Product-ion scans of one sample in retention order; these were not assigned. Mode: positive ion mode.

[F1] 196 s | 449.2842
m/z;intensity [%]
449.2785;10.3
389.2628;5.1
367.2823;17.7
59.0627;100.0

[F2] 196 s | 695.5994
m/z;intensity [%]
580.5394;100.0
579.5423;4.2
407.2474;2.1
351.3081;17.0

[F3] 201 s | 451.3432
m/z;intensity [%]
451.3447;100.0
392.2825;2.1
301.1414;1.4
173.0789;4.3
149.0235;0.7
88.1115;1.2
60.0823;2.5
60.0659;6.0
59.0627;31.0

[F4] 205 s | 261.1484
m/z;intensity [%]
244.1100;33.0
220.1025;13.4
202.0543;17.1
201.0574;42.8
201.0176;25.6
160.0366;38.1
160.0026;78.8
159.0356;44.4
158.9953;79.2
149.0199;3.7
141.0337;3.6
141.0035;37.6
140.0022;23.8
139.9972;3.6
99.9793;24.1
98.9761;100.0

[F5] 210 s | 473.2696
m/z;intensity [%]
473.2675;100.0
415.2768;2.8
414.2761;18.4
413.2668;45.6
413.2443;1.9
410.9845;1.9
301.1536;1.3
301.1371;3.2
249.0238;1.5
88.1113;2.2
59.0634;10.5

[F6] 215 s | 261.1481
m/z;intensity [%]
226.1239;10.6
201.0808;13.3
201.0614;14.4
201.0213;5.5
200.9948;6.6
200.0584;9.9
200.0184;16.5
180.1428;6.3
160.0306;5.9
159.9974;32.5
159.0309;53.6
158.9946;16.7
151.0706;2.9
149.0188;11.4
142.0338;5.6
141.0339;19.4
141.0039;16.7
140.0040;30.0
99.9872;7.0
99.9774;19.5
98.9756;100.0
97.9917;6.9
81.0681;4.2
59.0666;5.4

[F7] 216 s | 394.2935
m/z;intensity [%]
394.2970;100.0
377.3560;1.2
377.3329;2.7
377.3186;1.7
359.2914;1.6
334.0129;0.9
333.9761;1.3
282.1728;1.7
281.1697;2.3
281.1589;1.7
280.1736;0.6
263.1514;1.4
221.0105;0.5
195.1225;3.7
170.0398;1.2
169.0367;4.8
168.0338;3.9
167.0309;3.1
152.0316;9.7
151.0749;0.6
151.0292;16.7
150.0266;17.1
149.0228;16.3
116.1449;3.5
115.0817;0.5
113.1355;1.3
72.0943;0.7
71.0891;1.6
59.0631;0.8
58.0799;0.6
57.0728;1.6

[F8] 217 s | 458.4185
m/z;intensity [%]
458.4150;100.0
441.3192;77.9
441.2306;2.9
423.3322;5.7
423.3106;14.3
398.3047;28.9
398.2821;6.3
323.2440;5.0
315.1848;36.5
302.1513;4.8
301.1372;2.4
291.2271;4.8
286.1656;4.7
247.2060;4.1
209.1223;5.0
195.1775;2.9
195.1272;1.9
177.1171;13.0
174.0462;4.6
173.0366;6.4
171.0271;4.6
165.0919;9.4
163.1073;3.6
155.0316;4.3
153.0133;8.0
133.0899;5.6
121.0656;13.6
119.0891;3.8
102.1254;2.1
88.1133;91.0
71.0929;2.4
59.0642;6.6
57.0724;2.4

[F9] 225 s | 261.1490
m/z;intensity [%]
244.1229;13.3
226.1971;8.9
226.1037;4.5
220.0893;15.4
220.0645;17.1
202.1329;8.4
201.0661;9.5
201.0535;22.1
201.0288;18.4
200.0564;16.8
178.9759;7.9
176.0284;5.9
160.0354;19.2
160.0041;19.2
159.0317;16.4
158.9949;29.0
158.9264;5.6
141.0026;23.8
140.0029;22.4
100.9677;4.5
99.9795;26.7
98.9758;100.0
88.1069;4.9
54.9862;3.3

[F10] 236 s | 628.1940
m/z;intensity [%]
628.1907;85.6
611.1695;6.4
593.1578;8.0
445.1201;27.0
429.0888;13.6
389.1104;2.5
371.1005;100.0
355.0688;79.7
341.0180;14.2
297.0823;6.8
281.0514;14.7
266.9981;13.7
241.0747;3.2
223.0629;21.2
207.0311;4.1

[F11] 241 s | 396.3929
m/z;intensity [%]
396.3888;100.0
379.3843;2.6
379.3389;4.3
379.3120;2.6
379.2867;3.4
379.2588;5.1
379.1891;2.6
378.2690;9.4
378.2154;3.4
378.1290;2.6
361.2276;5.9
295.1938;12.5
118.1210;7.4
118.0882;4.5
117.1073;2.0
88.1127;3.5
59.0624;95.5

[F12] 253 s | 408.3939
m/z;intensity [%]
408.3936;2.2
391.2843;87.7
279.1593;13.2
261.1486;4.3
167.0333;17.0
149.0228;100.0
113.1327;3.9
71.0869;3.5

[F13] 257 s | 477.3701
m/z;intensity [%]
477.3691;100.0
460.3087;0.9
460.2996;1.4
460.2825;6.6
436.3161;5.0
414.9796;1.8
391.3012;1.7
391.2755;4.6
376.2831;2.1
301.1431;1.5
301.1309;1.1
149.0203;2.7
133.0850;1.5
88.1117;2.4
87.0964;1.2
87.0737;3.2
86.0733;4.6
59.0629;29.0

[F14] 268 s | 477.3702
m/z;intensity [%]
477.3677;100.0
475.8445;0.8
460.3779;0.8
460.3203;1.1
460.2852;6.0
459.4265;1.5
459.3307;0.7
459.2874;0.7
442.3153;2.4
441.1794;0.7
436.3125;4.8
419.2975;0.7
417.1549;0.7
417.0030;0.7
392.1761;0.7
391.2975;0.7
391.2746;2.5
376.2961;1.0
301.1523;1.1
301.1358;1.7
199.1765;1.6
149.0216;1.5
88.1124;0.9
86.0731;2.4
59.0625;32.8

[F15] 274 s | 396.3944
m/z;intensity [%]
396.3949;100.0
379.2899;5.1
361.2990;2.1
361.1637;3.6
338.3410;2.1
295.1861;7.4
247.8947;1.8
154.0338;2.6
118.1235;6.0
118.0835;2.7
88.1127;3.9
59.0629;87.2

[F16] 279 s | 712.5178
m/z;intensity [%]
712.5120;100.0
695.4724;0.6
695.4355;4.0
681.4517;1.5
668.1719;0.6
652.3690;1.8
650.7745;0.6
592.2985;0.6
434.3830;1.9
414.2705;0.7
321.2297;1.7
301.1425;1.2
88.1136;13.5

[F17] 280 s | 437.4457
m/z;intensity [%]
437.4438;46.1
420.3167;48.4
419.3409;2.6
419.2975;4.6
396.2845;2.6
395.1426;5.9
395.1238;3.2
392.3128;4.3
392.2852;18.9
391.2977;5.1
378.1254;3.3
377.3106;5.3
377.1263;100.0
350.3470;13.2
321.0800;2.3
321.0597;2.3
295.1949;2.8
294.1804;6.6
276.1614;3.3
275.1659;2.7
273.1363;2.1
267.1835;2.1
261.0427;32.2
256.9673;2.1
246.9924;4.0
235.0620;3.8
217.0525;14.7
167.0304;2.6
160.9887;3.5
150.0254;6.4
149.0232;20.3
128.1520;2.1
88.1122;43.7
71.0856;3.2
59.0609;3.0

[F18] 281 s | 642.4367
m/z;intensity [%]
642.4283;100.0
625.5007;16.4
625.4752;17.5
625.4297;15.3
625.4075;55.9
625.3869;27.4
611.3509;13.0
607.4987;19.4
598.2461;8.6
584.2407;8.5
582.8751;4.2
582.2636;8.5
580.2729;8.4
557.2354;12.4
505.3760;8.9
505.3513;71.9
487.3553;18.4
487.3287;23.2
467.3723;41.7
453.3383;11.2
414.2649;32.1
385.2982;92.0
369.2224;32.0
364.2410;13.4
355.2091;6.6
341.1925;35.6
309.2450;24.7
302.1466;19.1
295.2313;27.1
277.2136;8.8
252.1257;8.4
239.2434;30.5
141.0939;12.5
128.9564;4.0
105.0723;21.1
89.0610;3.3

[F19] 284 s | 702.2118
m/z;intensity [%]
702.2139;100.0
685.1855;2.3
667.1765;12.1
651.1441;1.8
519.1388;3.1
503.1084;1.8
463.1274;1.7
445.1201;37.0
429.0890;35.9
371.1015;52.8
355.0698;49.5
341.0184;20.2
315.0935;2.7
297.0822;8.2
281.0511;13.4
266.9989;7.5
223.0633;11.1
207.0321;2.6
147.0651;1.1

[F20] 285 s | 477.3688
m/z;intensity [%]
477.3680;100.0
460.3013;2.1
460.2806;2.4
460.2576;1.0
436.3171;1.3
416.9391;1.6
414.9532;1.3
391.2841;1.4
354.9612;1.4
199.0932;1.0
149.0270;1.4
88.1143;1.4
86.0713;1.4
59.0625;39.5

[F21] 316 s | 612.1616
m/z;intensity [%]
612.1635;100.0
595.1371;30.4
373.0789;9.3
371.1020;6.7
355.0697;95.6
299.0623;11.7
297.0822;67.0
281.0509;99.9
266.9982;5.9
265.0200;2.0
223.0632;29.1
207.0316;12.6

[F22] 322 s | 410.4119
m/z;intensity [%]
410.4067;100.0
393.3788;7.4
393.2901;70.7
393.2111;6.2
375.3498;4.2
375.2541;4.5
375.1857;3.0
369.1628;2.4
365.9778;2.4
357.1977;1.8
352.3628;6.1
352.3354;1.8
351.2884;2.9
349.9406;4.1
309.1941;2.7
281.1635;6.0
281.0278;2.1
280.1662;6.5
263.1564;4.0
262.1596;4.5
169.0417;5.3
168.0366;6.5
167.0334;8.1
154.9365;1.9
151.0273;25.3
150.0263;36.6
149.0227;40.9
132.1384;37.2
123.0787;1.7
115.0846;2.5
114.1382;2.5
113.1280;2.7
88.1135;2.2
86.0985;4.0
71.0852;3.3
59.0621;34.0

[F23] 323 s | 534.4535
m/z;intensity [%]
534.4512;100.0
517.4160;8.4
517.3416;41.6
517.3101;6.0
517.2479;4.8
517.2238;1.8
516.4232;6.0
516.2949;6.0
499.3712;2.4
478.2945;1.7
475.2938;21.8
457.2785;3.4
439.1419;6.6
439.1190;7.7
427.0823;4.3
419.2396;15.1
419.2143;3.8
414.3195;4.3
397.0481;12.8
369.0236;1.5
363.1691;21.0
297.1872;2.3
256.2576;2.5
251.0517;1.7
229.1445;1.6
175.0955;1.4
174.1281;1.4
144.1638;1.9
144.1125;9.1
143.1567;1.3
143.1217;2.2
102.1261;1.3
88.1125;47.6
88.0737;3.0
87.0619;2.0
59.0590;1.2

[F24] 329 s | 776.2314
m/z;intensity [%]
776.2336;100.0
741.1924;16.7
725.1610;0.9
519.1398;4.5
503.1059;13.6
445.1194;21.4
429.0894;17.1
415.0390;2.2
389.1115;2.6
371.1013;35.0
355.0705;29.8
341.0180;10.7
297.0824;5.2
281.0515;12.6
266.9989;3.8
223.0636;4.7
221.0841;0.9
207.0310;1.0
147.0644;0.7

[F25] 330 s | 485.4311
m/z;intensity [%]
485.4337;100.0
59.0636;39.4

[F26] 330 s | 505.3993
m/z;intensity [%]
503.8314;20.5
496.8750;8.7
392.2859;5.2
391.2913;5.2
301.1420;18.9
197.0700;3.7
115.0835;7.9
89.0625;6.1
59.0621;100.0

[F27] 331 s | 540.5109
m/z;intensity [%]
540.5103;100.0
523.4364;5.7
523.3953;11.4
523.3691;3.3
505.4614;1.0
505.3955;1.5
482.2631;1.6
464.4473;4.7
327.2005;2.6
262.1302;0.7
262.1062;1.1
253.1062;2.7
235.1052;1.7
211.0873;1.3
207.0963;0.9
191.1104;3.4
182.1163;2.1
165.0883;3.3
89.1143;1.7
88.1135;7.4
60.0650;2.4
59.0624;24.9

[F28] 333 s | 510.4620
m/z;intensity [%]
510.4632;100.0
493.4771;1.6
493.3814;5.6
469.3299;12.4
452.4236;1.4
452.3853;0.8
184.0713;2.1
119.0877;1.0
119.0230;2.8
88.1105;0.5
59.0618;15.9

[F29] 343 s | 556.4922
m/z;intensity [%]
556.4904;100.0
539.4247;2.0
539.3820;2.2
414.2717;1.1
413.2725;1.9
371.2258;10.9
177.1127;1.7
133.0918;0.8
89.0575;0.7
88.1133;33.5

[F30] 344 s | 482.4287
m/z;intensity [%]
482.4312;100.0
465.3938;1.7
465.3679;3.5
464.4017;1.7
441.3018;16.9
283.1784;9.5
93.0789;1.6
88.1121;0.8
59.0625;19.1

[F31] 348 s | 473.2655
m/z;intensity [%]
473.2643;100.0
456.4044;1.2
456.3613;2.6
456.3200;1.0
456.2974;0.7
455.2714;1.7
438.4096;1.0
436.8413;0.9
429.0033;1.2
428.9789;3.0
415.2709;1.6
414.2672;9.0
413.2655;35.2
412.8663;3.2
410.9280;3.4
410.8944;0.9
399.1895;0.9
394.7969;0.9
385.0508;0.9
378.8938;0.9
371.1261;0.9
368.9625;1.1
368.9405;1.1
352.9438;0.8
352.9013;0.8
351.0055;0.8
344.1704;1.2
302.1484;0.8
301.1505;1.7
301.1426;3.3
195.1840;0.8
195.0582;1.2
59.0620;12.8

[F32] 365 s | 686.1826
m/z;intensity [%]
686.1809;100.0
684.0023;1.0
669.1483;2.9
447.0941;1.5
445.1174;1.1
429.0882;11.4
391.2829;6.4
373.0800;4.5
371.1011;33.6
355.0695;51.6
341.0187;4.0
297.0822;8.9
281.0508;17.7
279.1638;1.6
266.9980;3.3
223.0632;10.2
207.0330;2.8
149.0230;1.7

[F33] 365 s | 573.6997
m/z;intensity [%]
573.6974;100.0
538.4653;1.1
440.3796;0.7
279.1574;3.4
208.1858;1.0
207.1873;0.7
125.1034;0.8
59.0619;0.9

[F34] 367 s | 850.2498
m/z;intensity [%]
850.2498;100.0
815.2132;17.4
799.1799;0.8
593.1547;1.0
577.1255;2.9
519.1367;3.8
503.1061;5.7
463.1328;1.0
445.1188;19.4
429.0875;14.9
415.0365;1.5
389.1107;1.1
371.1009;30.8
355.0692;33.4
341.0168;7.9
297.0815;3.8
281.0506;8.1
266.9976;2.8
223.0624;3.0
221.0826;1.2
207.0303;0.7

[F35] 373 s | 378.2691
m/z;intensity [%]
378.2724;100.0
369.2650;28.1
297.0161;2.9
296.9978;1.9
264.2703;12.9
261.0462;3.6
222.0086;0.8
180.9634;0.8
180.9501;2.3
167.0363;0.7
162.9466;14.9
118.9200;1.2
102.1302;2.3
100.1261;3.4
100.1142;24.7
83.0833;5.1

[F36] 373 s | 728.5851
m/z;intensity [%]
717.5911;100.0
699.0293;5.6
680.4966;36.2
556.5062;18.9
184.0724;29.3

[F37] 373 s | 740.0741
m/z;intensity [%]
740.0771;17.3
681.5066;25.2
680.4976;100.0
557.5093;9.0
556.5053;65.2
516.5098;2.1
146.9811;2.7

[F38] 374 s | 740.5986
m/z;intensity [%]
681.5016;100.0
680.4949;14.6
557.5097;53.5
556.5029;11.8

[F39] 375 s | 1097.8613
m/z;intensity [%]
1097.8571;81.6
739.5730;100.0
680.4998;12.5
556.5098;3.0

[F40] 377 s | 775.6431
m/z;intensity [%]
775.6411;19.4
717.5887;100.0
184.0727;18.7

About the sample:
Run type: standard
Method: positive mode
Material: lipid standards
Data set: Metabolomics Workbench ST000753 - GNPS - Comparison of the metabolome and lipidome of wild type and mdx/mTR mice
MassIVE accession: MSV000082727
